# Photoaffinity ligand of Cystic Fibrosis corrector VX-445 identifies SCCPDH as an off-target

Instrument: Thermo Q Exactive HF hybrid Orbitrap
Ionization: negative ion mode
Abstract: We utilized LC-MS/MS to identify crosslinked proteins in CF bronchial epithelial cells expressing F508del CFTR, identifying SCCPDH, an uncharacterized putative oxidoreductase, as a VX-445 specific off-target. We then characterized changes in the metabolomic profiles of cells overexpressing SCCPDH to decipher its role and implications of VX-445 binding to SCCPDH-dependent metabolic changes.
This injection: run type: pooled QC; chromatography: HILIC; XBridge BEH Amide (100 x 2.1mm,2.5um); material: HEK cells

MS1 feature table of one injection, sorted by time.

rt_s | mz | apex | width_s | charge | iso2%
158 | 408.993 | 3.4e4 | 21 | - | -
158 | 377.006 | 3.2e4 | 26 | - | -
158 | 395.014 | 3.0e4 | 23 | - | -
158 | 597.019 | 3.0e4 | 3 | - | -
159 | 80.917 | 1.2e5 | 13 | - | -
159 | 189.040 | 4.2e4 | 6 | - | -
159 | 479.015 | 3.7e4 | 15 | - | -
159 | 355.002 | 3.1e4 | 50 | - | -
159 | 409.031 | 2.7e4 | 10 | - | -
159 | 78.919 | 8.8e4 | 13 | - | -
159 | 421.012 | 4.4e4 | 20 | - | -
159 | 341.004 | 1.1e5 | 34 | - | -
159 | 401.005 | 5.4e4 | 26 | - | -
159 | 220.767 | 5.0e4 | 12 | - | -
159 | 531.009 | 3.8e4 | 9 | - | -
159 | 453.018 | 3.7e4 | 24 | - | -
159 | 495.009 | 3.3e4 | 16 | - | -
159 | 511.040 | 2.9e4 | 16 | - | -
159 | 489.019 | 2.6e4 | 17 | - | -
160 | 85.029 | 1.3e5 | 6 | - | -
160 | 449.006 | 4.2e4 | 20 | - | -
160 | 259.063 | 3.9e4 | 3 | - | -
160 | 425.025 | 3.4e4 | 12 | - | -
160 | 374.990 | 3.4e4 | 7 | - | -
160 | 565.012 | 2.9e4 | 15 | - | -
160 | 477.018 | 2.9e4 | 16 | - | -
160 | 499.022 | 2.8e4 | 13 | - | -
160 | 111.008 | 1.0e5 | 7 | - | -
160 | 224.763 | 8.9e4 | 10 | - | -
160 | 350.990 | 3.6e4 | 2 | - | -
160 | 511.022 | 3.5e4 | 14 | - | -
160 | 501.037 | 3.3e4 | 9 | - | -
160 | 432.994 | 3.1e4 | 8 | - | -
160 | 221.004 | 2.8e4 | 13 | - | -
160 | 441.019 | 2.8e4 | 17 | - | -
161 | 222.765 | 1.0e5 | 12 | - | -
161 | 411.009 | 3.6e4 | 20 | - | -
161 | 223.020 | 3.2e4 | 21 | - | -
162 | 440.999 | 4.1e4 | 32 | - | -
162 | 509.025 | 3.1e4 | 8 | - | -
162 | 354.984 | 3.1e4 | 14 | - | -
162 | 834.524 | 2.6e4 | 8 | - | -
162 | 861.552 | 1.5e5 | 12 | 1 | -
162 | 283.001 | 4.7e4 | 9 | - | -
162 | 889.580 | 3.9e4 | 15 | - | -
162 | 491.016 | 2.8e4 | 13 | - | -
163 | 437.005 | 2.9e4 | 21 | - | -
163 | 397.030 | 2.6e4 | 17 | - | -
163 | 519.009 | 2.6e4 | 6 | - | -
163 | 89.041 | 6.7e4 | 5 | - | -
163 | 403.002 | 4.1e4 | 12 | - | -
163 | 429.018 | 3.2e4 | 17 | - | -
163 | 206.988 | 3.1e4 | 14 | - | -
164 | 320.998 | 4.4e4 | 32 | - | -
164 | 828.564 | 3.5e4 | 16 | - | -
164 | 298.996 | 3.4e4 | 18 | - | -
164 | 466.996 | 3.1e4 | 18 | - | -
164 | 399.026 | 2.9e4 | 17 | - | -
164 | 523.022 | 2.8e4 | 9 | - | -
164 | 427.003 | 2.7e4 | 21 | - | -
164 | 577.032 | 2.6e4 | 12 | - | -
164 | 218.988 | 4.6e4 | 33 | - | -
164 | 439.002 | 3.6e4 | 9 | - | -
165 | 863.567 | 1.7e5 | 13 | 1 | -
165 | 206.789 | 6.9e4 | 9 | - | -
165 | 204.791 | 5.1e4 | 9 | - | -
165 | 435.008 | 3.7e4 | 18 | - | -
165 | 403.021 | 3.5e4 | 19 | - | -
165 | 413.025 | 3.5e4 | 23 | - | -
165 | 533.006 | 3.2e4 | 14 | - | -
165 | 386.990 | 3.1e4 | 26 | - | -
165 | 849.550 | 2.7e4 | 11 | - | -
165 | 420.993 | 2.6e4 | 10 | - | -
165 | 835.536 | 1.5e5 | 13 | 1 | -
165 | 299.015 | 3.5e4 | 15 | - | -
165 | 208.984 | 3.0e4 | 92 | - | -
165 | 197.808 | 2.6e4 | 14 | - | -
165 | 551.034 | 2.6e4 | 15 | - | -
166 | 176.817 | 8.6e4 | 16 | - | -
166 | 387.009 | 3.1e4 | 24 | - | -
166 | 208.786 | 3.0e4 | 12 | - | -
166 | 509.006 | 2.6e4 | 14 | - | -
167 | 379.002 | 3.8e4 | 17 | - | -
167 | 547.022 | 2.9e4 | 13 | - | -
167 | 178.815 | 1.1e5 | 15 | - | -
167 | 455.014 | 5.2e4 | 35 | - | -
167 | 397.012 | 3.6e4 | 21 | - | -
167 | 329.005 | 3.3e4 | 23 | - | -
167 | 529.012 | 2.6e4 | 19 | - | -
167 | 180.812 | 5.8e4 | 15 | - | -
167 | 417.000 | 4.2e4 | 30 | - | -
167 | 331.022 | 2.8e4 | 17 | - | -
167 | 545.006 | 2.7e4 | 7 | - | -
167 | 252.993 | 2.7e4 | 10 | - | -
168 | 337.029 | 4.7e4 | 20 | - | -
168 | 865.573 | 3.1e4 | 11 | - | -
168 | 310.996 | 3.0e4 | 9 | - | -
168 | 475.040 | 2.7e4 | 4 | - | -
168 | 267.009 | 3.7e4 | 13 | - | -
168 | 242.065 | 5.4e4 | 5 | - | -
